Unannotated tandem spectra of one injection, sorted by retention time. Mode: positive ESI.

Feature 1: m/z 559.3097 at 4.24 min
151.0733, 12
153.0889, 6
163.0734, 69
165.0890, 83
177.0891, 48
183.1000, 4
195.0998, 100
207.0997, 43
209.1146, 9
223.1310, 14
225.1103, 29
239.1259, 37
241.1420, 7
253.1417, 8
257.1361, 5
269.1365, 6
271.1522, 11
283.1525, 19
289.1625, 5
301.1630, 6
401.1944, 4
433.2185, 8

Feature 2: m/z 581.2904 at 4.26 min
165.0888, 16
175.0712, 4
195.0992, 7
205.0816, 13
217.0819, 11
249.1078, 63
261.1077, 17
263.1234, 4
267.1195, 7
279.1176, 52
281.1349, 8
293.1343, 100
323.1436, 4
325.1606, 68
325.1997, 43
337.1605, 78
355.1717, 3
369.1870, 5
487.2274, 13
519.2531, 43
551.2794, 56
581.2887, 78

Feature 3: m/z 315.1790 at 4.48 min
163.0733, 21
177.0890, 100
207.0997, 36
209.1154, 2
239.1258, 3
253.1416, 7
273.1357, 4
283.1523, 4

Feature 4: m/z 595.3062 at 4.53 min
249.1080, 33
337.1607, 100
369.1871, 47
595.3052, 27

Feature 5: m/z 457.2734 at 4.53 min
81.0194, 1
111.0297, 1
123.0811, 1
177.0893, 2
233.1168, 1
235.1185, 1
247.0943, 1
265.0700, 1
275.0897, 2
276.1577, 1
282.1480, 1
284.1639, 1
303.1818, 2
320.1842, 1
343.2003, 1
368.2212, 4
379.2235, 1
398.2315, 24
400.1364, 3
427.2585, 2
439.2087, 1
457.2690, 100

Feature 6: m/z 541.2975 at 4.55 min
165.0890, 16
177.0890, 100
195.0997, 15
207.0997, 83
227.1257, 2
239.1256, 2
251.1505, 2
253.1417, 5
269.1364, 4
283.1523, 51
301.1627, 11
473.2615, 2

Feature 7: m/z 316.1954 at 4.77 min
87.0272, 49
91.0551, 14
93.0707, 28
101.0428, 23
105.0707, 25
113.0428, 10
121.1019, 21
125.0427, 10
132.1026, 12
133.1018, 52
144.0813, 10
150.1285, 10
155.0895, 25
167.0896, 58
173.1081, 11
177.0891, 10
178.0930, 14
184.1162, 80
185.1002, 100
202.1268, 13
298.1846, 45
316.1935, 56

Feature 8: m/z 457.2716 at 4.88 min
164.0689, 1
236.1267, 3
247.0945, 1
316.1895, 47
343.2003, 2
370.2367, 1
398.2316, 5
457.2711, 100

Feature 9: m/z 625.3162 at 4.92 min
131.0859, 2
165.0891, 11
177.0894, 5
195.0997, 3
207.0993, 4
217.0818, 8
249.1080, 50
261.1077, 11
281.1353, 10
293.1344, 22
323.1446, 11
325.1599, 8
337.1608, 100
369.1871, 68
413.2147, 16
531.2531, 10
563.2798, 100
595.3053, 45
625.3143, 7

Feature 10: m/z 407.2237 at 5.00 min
163.0733, 38
177.0890, 100
207.0997, 83
239.1259, 10
253.1415, 10
269.1366, 20
283.1523, 26
287.1472, 2
301.1629, 4
315.1785, 2
389.2316, 2

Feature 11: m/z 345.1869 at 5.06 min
136.0763, 3
137.1079, 3
163.0733, 41
165.0891, 3
177.0891, 100
207.0998, 44
220.1342, 7
239.1258, 6
253.1417, 4
261.1245, 6
269.1373, 2
283.1526, 3

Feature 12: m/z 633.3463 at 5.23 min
151.0736, 3
163.0733, 57
165.0891, 13
177.0891, 100
181.0840, 3
195.0998, 19
207.0998, 97
209.1154, 4
223.1309, 6
225.1104, 26
237.1103, 4
239.1260, 25
253.1417, 16
257.1370, 3
269.1367, 16
271.1523, 3
283.1524, 56
301.1628, 16
315.1791, 4
475.2286, 3
477.2433, 3
535.3057, 4

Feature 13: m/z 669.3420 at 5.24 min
137.0464, 2
163.0735, 2
165.0894, 7
177.0892, 8
195.0998, 2
207.0992, 5
217.0823, 2
249.1078, 11
261.1086, 3
293.1338, 7
337.1606, 34
369.1884, 2
370.2380, 2
381.1856, 4
428.2678, 2
430.2572, 2
605.2872, 2
607.3063, 2
625.3876, 2
637.3224, 3
639.3267, 2
669.3424, 100

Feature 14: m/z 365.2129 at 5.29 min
79.0552, 86
81.0708, 64
91.0551, 87
93.0708, 84
95.0864, 50
105.0707, 100
107.0499, 61
107.0863, 70
117.0706, 66
119.0863, 40
129.0705, 77
131.0862, 78
133.0655, 40
141.0705, 42
143.0862, 58
145.1018, 39
155.0862, 72
157.1019, 48
167.0862, 45
169.1018, 56
181.1019, 52
347.2018, 55

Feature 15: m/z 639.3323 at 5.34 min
165.0889, 8
177.0890, 11
195.0998, 2
207.0998, 6
217.0816, 2
249.1078, 8
261.1078, 4
263.1237, 1
281.1341, 2
293.1342, 9
310.1494, 3
325.1600, 2
337.1604, 20
367.1704, 1
369.1870, 8
381.1873, 3
383.2014, 1
413.2133, 6
534.2520, 3
575.2798, 3
607.3051, 4
639.3320, 100

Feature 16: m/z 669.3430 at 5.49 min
165.0890, 9
177.0889, 18
195.0999, 4
207.0997, 11
217.0818, 4
249.1079, 14
261.1079, 10
263.1234, 4
293.1342, 37
305.1345, 3
307.1500, 3
310.1497, 6
337.1606, 36
367.1716, 8
369.1872, 9
381.1869, 6
399.1977, 4
534.2533, 5
575.2787, 9
607.3055, 29
639.3320, 14
669.3427, 100

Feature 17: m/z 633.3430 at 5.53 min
151.0730, 4
163.0733, 78
165.0890, 13
177.0890, 100
181.0839, 5
195.0996, 23
207.0997, 93
209.1154, 7
223.1311, 6
225.1102, 31
237.1110, 3
239.1259, 31
253.1418, 11
257.1369, 3
269.1367, 16
271.1530, 3
283.1523, 48
301.1629, 15
315.1787, 5
475.2292, 5
477.2433, 5
539.2859, 3

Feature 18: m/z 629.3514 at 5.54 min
163.0733, 29
177.0890, 100
185.1292, 3
207.0997, 67
209.1153, 3
223.1311, 2
237.1103, 7
239.1260, 16
245.1504, 6
253.1416, 14
283.1523, 28
301.1631, 4
313.1630, 3

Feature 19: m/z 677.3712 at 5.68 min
163.0732, 63
165.0890, 13
177.0890, 100
193.1203, 3
195.0997, 21
207.0997, 90
209.1152, 7
223.1310, 6
225.1102, 27
237.1102, 5
239.1259, 20
253.1415, 19
269.1366, 8
271.1521, 7
283.1522, 46
301.1628, 13
315.1784, 4
329.1944, 5
359.2049, 4
377.2157, 5
521.2714, 3
551.2814, 3

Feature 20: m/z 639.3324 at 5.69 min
217.0818, 4
249.1081, 3
261.1079, 2
263.1238, 3
293.1343, 51
325.1606, 63
337.1607, 100
639.3306, 27

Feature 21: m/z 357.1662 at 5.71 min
98.0721, 2
136.0623, 2
139.0872, 2
163.0733, 28
165.0890, 100
177.0890, 43
195.0997, 28
207.0997, 13
316.1901, 5

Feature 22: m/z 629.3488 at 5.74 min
163.0733, 10
177.0890, 100
207.0997, 76
239.1259, 5
253.1416, 6
269.1358, 3
283.1522, 43
301.1631, 8

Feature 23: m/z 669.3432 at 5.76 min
261.1080, 16
293.1342, 13
325.1606, 4
337.1607, 100
369.1870, 38
607.3058, 67
639.3322, 6

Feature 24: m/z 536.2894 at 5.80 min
79.0552, 73
81.0708, 55
84.0454, 64
91.0551, 87
93.0708, 58
105.0708, 90
107.0500, 67
107.0865, 100
117.0706, 80
119.0862, 51
129.0707, 69
131.0863, 91
133.0654, 53
136.0762, 90
143.0863, 52
145.1019, 49
147.1176, 66
152.0573, 62
155.0860, 51
347.2020, 53
365.2126, 94
383.2227, 99

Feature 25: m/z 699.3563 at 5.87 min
123.0811, 4
177.0890, 7
207.1002, 5
217.0818, 6
261.1079, 38
263.1241, 5
293.1342, 52
305.1352, 3
323.1451, 18
325.1599, 20
337.1606, 100
355.1715, 63
367.1719, 41
369.1877, 14
399.1984, 5
575.2795, 11
607.3066, 35
637.3166, 41
639.3265, 8
651.3344, 14
669.3438, 32
699.3583, 12

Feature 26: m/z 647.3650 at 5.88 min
163.0733, 48
165.0891, 3
177.0891, 100
195.0999, 6
207.0998, 84
209.1156, 4
223.1310, 3
225.1103, 12
237.1099, 3
239.1259, 23
253.1417, 14
269.1367, 10
271.1526, 2
283.1523, 49
301.1629, 12
315.1788, 5
521.2701, 4

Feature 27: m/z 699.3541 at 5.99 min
177.0890, 7
207.1004, 6
261.1081, 31
291.1187, 18
293.1344, 32
305.1349, 4
307.1501, 4
323.1455, 12
325.1608, 13
337.1607, 100
355.1717, 9
367.1715, 87
369.1870, 35
397.1806, 4
399.1977, 30
575.2786, 11
607.3062, 26
637.3167, 99
639.3318, 6
651.3321, 11
669.3441, 14
699.3499, 6

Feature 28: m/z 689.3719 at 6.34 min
163.0732, 21
177.0890, 100
207.0997, 85
237.1100, 2
239.1259, 10
253.1415, 12
269.1364, 9
283.1522, 41
301.1627, 8
329.1941, 3
359.2047, 3
377.2155, 4

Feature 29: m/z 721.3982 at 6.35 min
163.0732, 30
177.0889, 100
207.0995, 92
209.1149, 3
223.1307, 3
237.1102, 4
239.1258, 18
253.1414, 17
269.1364, 10
283.1521, 47
301.1626, 10
313.1632, 2
315.1781, 4
329.1941, 6
359.2045, 4
377.2154, 7
597.3228, 2
627.3345, 3

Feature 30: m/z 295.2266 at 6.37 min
83.0865, 19
95.0864, 32
97.0656, 24
107.0863, 36
109.1019, 77
111.0812, 16
119.0862, 20
121.1018, 47
123.0811, 70
123.1175, 32
125.0967, 22
133.1016, 14
135.1174, 17
137.0967, 58
149.1331, 96
155.1073, 29
159.1174, 15
161.1330, 13
219.1750, 14
235.2065, 21
277.2176, 21
295.2255, 100

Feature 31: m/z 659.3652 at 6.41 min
163.0732, 13
177.0890, 100
207.0997, 85
223.1307, 4
237.1104, 4
239.1260, 6
253.1416, 10
269.1365, 7
283.1522, 43
301.1628, 7
475.2278, 3

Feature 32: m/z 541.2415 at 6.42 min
123.0809, 3
169.0179, 3
174.9921, 9
187.0286, 12
193.0028, 8
205.0391, 3
207.0699, 6
225.0806, 18
229.0844, 3
247.0652, 6
257.0791, 6
265.0758, 4
301.1122, 8
319.1228, 16
337.1342, 3
345.1384, 18
363.1494, 5
379.1587, 4
397.1703, 6
423.2169, 100
497.1868, 7
541.2453, 8

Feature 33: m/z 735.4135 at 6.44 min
177.0890, 100
193.1203, 5
207.0997, 81
223.1309, 8
237.1102, 5
253.1415, 17
269.1366, 2
283.1522, 45
301.1628, 3
329.1942, 15
359.2050, 3
377.2152, 2
445.2186, 3
475.2292, 4

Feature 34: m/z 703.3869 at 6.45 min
75.0450, 3
177.0890, 100
179.1043, 2
191.1045, 2
193.1205, 7
207.0997, 80
209.1155, 3
223.1309, 14
237.1102, 8
253.1416, 21
283.1523, 41
301.1629, 7
329.1942, 18
377.2167, 3
445.2177, 2
475.2291, 4

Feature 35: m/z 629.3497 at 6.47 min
177.0888, 100
207.0995, 75
253.1413, 5
283.1520, 48
301.1624, 4

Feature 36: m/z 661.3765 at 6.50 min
163.0732, 4
177.0889, 100
207.0996, 88
239.1258, 3
253.1415, 6
283.1522, 75
301.1627, 5
315.1784, 4

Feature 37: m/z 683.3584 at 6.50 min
337.1606, 100
369.1869, 22
683.3580, 18

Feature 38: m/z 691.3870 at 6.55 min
163.0732, 9
177.0889, 100
207.0996, 85
239.1257, 5
253.1414, 7
269.1364, 6
283.1521, 51
301.1627, 12
315.1785, 4

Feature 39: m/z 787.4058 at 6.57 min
177.0890, 24
207.0997, 12
221.1156, 4
251.1263, 2
253.1424, 1
283.1526, 2
305.1339, 5
307.1504, 2
337.1606, 34
349.1628, 1
351.1770, 2
367.1713, 24
369.1882, 1
381.1868, 6
383.2026, 2
397.1835, 1
411.1985, 1
413.2133, 2
725.3700, 3
727.3819, 2
757.3941, 4
787.4059, 100

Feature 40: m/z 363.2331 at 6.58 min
79.0552, 18
91.0551, 22
93.0707, 19
95.0863, 19
105.0707, 24
117.0706, 22
129.0705, 32
131.0861, 24
143.0861, 22
155.0860, 32
157.1017, 26
167.0861, 27
169.1018, 34
181.1017, 34
183.1175, 23
195.1176, 26
199.1488, 19
209.1333, 25
223.1489, 20
251.1802, 21
252.1880, 30
363.2308, 100

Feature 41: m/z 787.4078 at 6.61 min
177.0891, 56
207.0998, 37
221.1157, 1
253.1432, 2
283.1524, 9
305.1359, 1
337.1607, 59
351.1783, 2
367.1713, 3
369.1880, 2
381.1873, 10
383.2020, 8
397.1797, 1
413.2140, 4
725.3701, 1
727.3840, 3
757.3951, 12
787.4061, 100

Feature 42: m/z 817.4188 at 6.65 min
177.0890, 48
207.0998, 30
221.1152, 4
251.1269, 2
253.1414, 3
283.1523, 9
305.1342, 5
307.1505, 2
335.1467, 2
337.1607, 34
349.1632, 2
351.1747, 2
367.1714, 24
381.1873, 6
383.2028, 4
397.1819, 9
413.2135, 3
427.2486, 2
755.3818, 3
757.3943, 5
787.4053, 7
817.4166, 100

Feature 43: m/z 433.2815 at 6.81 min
177.0890, 100
193.1203, 4
207.0997, 45
223.1311, 2
253.1416, 12
283.1523, 11
325.1995, 5
329.1941, 7

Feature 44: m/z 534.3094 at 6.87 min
79.0551, 84
81.0708, 70
91.0551, 88
93.0707, 93
95.0863, 75
105.0707, 94
117.0706, 85
121.1019, 57
129.0706, 92
131.0860, 92
143.0860, 65
145.1017, 57
155.0860, 100
157.1017, 62
167.0863, 94
169.1017, 84
181.1016, 88
183.1175, 59
193.1019, 60
195.1176, 67
239.1077, 65
349.2177, 88

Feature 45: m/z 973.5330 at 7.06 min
163.0733, 15
177.0890, 100
193.1204, 3
207.0997, 90
209.1150, 4
223.1310, 9
237.1103, 11
239.1258, 10
253.1416, 19
267.1208, 3
269.1367, 4
283.1523, 44
301.1629, 8
313.1629, 4
315.1786, 3
329.1948, 5
359.2049, 3
377.2157, 4
445.2173, 3
475.2288, 6
521.2711, 3
597.3235, 9

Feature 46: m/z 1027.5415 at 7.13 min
177.0892, 22
207.0996, 12
261.1080, 6
273.1085, 2
283.1528, 4
293.1348, 3
337.1607, 37
369.1863, 5
381.1886, 2
407.2195, 3
413.2136, 9
575.2762, 2
587.2757, 3
619.3019, 3
651.3326, 100
683.3619, 6
965.4955, 4
997.5270, 8

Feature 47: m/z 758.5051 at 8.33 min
213.0913, 19
241.0865, 44
259.0973, 24
269.0820, 75
287.0923, 59
289.1082, 25
297.0770, 18
305.1035, 17
315.0872, 100
333.0981, 95
343.1555, 40
351.1086, 30
361.0916, 18
361.1295, 34
371.1508, 44
379.1022, 39
389.1603, 69
407.1315, 40
417.1904, 43
435.1582, 34
445.2238, 78
491.2736, 21

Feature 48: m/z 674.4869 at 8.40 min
203.1075, 49
207.1020, 14
221.1177, 17
231.1025, 60
233.1180, 39
249.1130, 68
251.1287, 24
259.0975, 35
261.1131, 28
277.1080, 87
277.1801, 19
279.1241, 24
295.1187, 43
305.1031, 49
305.1758, 45
323.1136, 100
333.1707, 87
341.1244, 45
351.1812, 34
397.1870, 45
407.2442, 35
453.2495, 38

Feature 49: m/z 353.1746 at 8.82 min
81.9921, 4
104.1436, 4
142.9391, 100
151.0997, 3
312.3265, 12
353.1769, 94

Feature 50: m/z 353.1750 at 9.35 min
91.0552, 15
109.0763, 6
142.9393, 96
275.9963, 6
353.1756, 100

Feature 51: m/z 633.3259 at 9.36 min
95.0861, 1
101.0719, 1
115.0764, 1
134.0609, 1
142.9393, 1
195.0622, 1
239.0878, 1
265.1044, 1
287.1481, 1
397.2023, 2
413.3233, 1
427.4509, 1
465.3292, 1
513.3774, 13
516.2069, 1
553.3734, 1
590.5438, 1
633.3282, 100

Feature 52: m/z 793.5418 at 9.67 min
85.0770, 100
131.0823, 19
673.4856, 2

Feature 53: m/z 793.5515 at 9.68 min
85.0770, 100
131.0822, 18
673.4880, 4

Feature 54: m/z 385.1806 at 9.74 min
79.0556, 3
81.0710, 5
93.0711, 4
107.9678, 8
117.0713, 4
131.0872, 4
133.1026, 5
137.8960, 3
261.1078, 13
264.3123, 3
322.3231, 5
337.1587, 19
339.3467, 9
363.1593, 5
385.1801, 100

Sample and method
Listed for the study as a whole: Epicoccum, Bacillus
Acquired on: Q Exactive
Preparation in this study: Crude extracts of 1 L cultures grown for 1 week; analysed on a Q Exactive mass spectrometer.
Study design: Crude extracts of fungal and bacterial strains isolated from citrus trees under high citrus greening (HLB) pressure were profiled by LC-MS. All strains inhibited Liberibacter crescens in vitro. The design has no replicated comparison groups.
This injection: material: crude extract of culture; time: 1 week
Data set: Florida Citrus Strains crude extracts - 02212020
Repository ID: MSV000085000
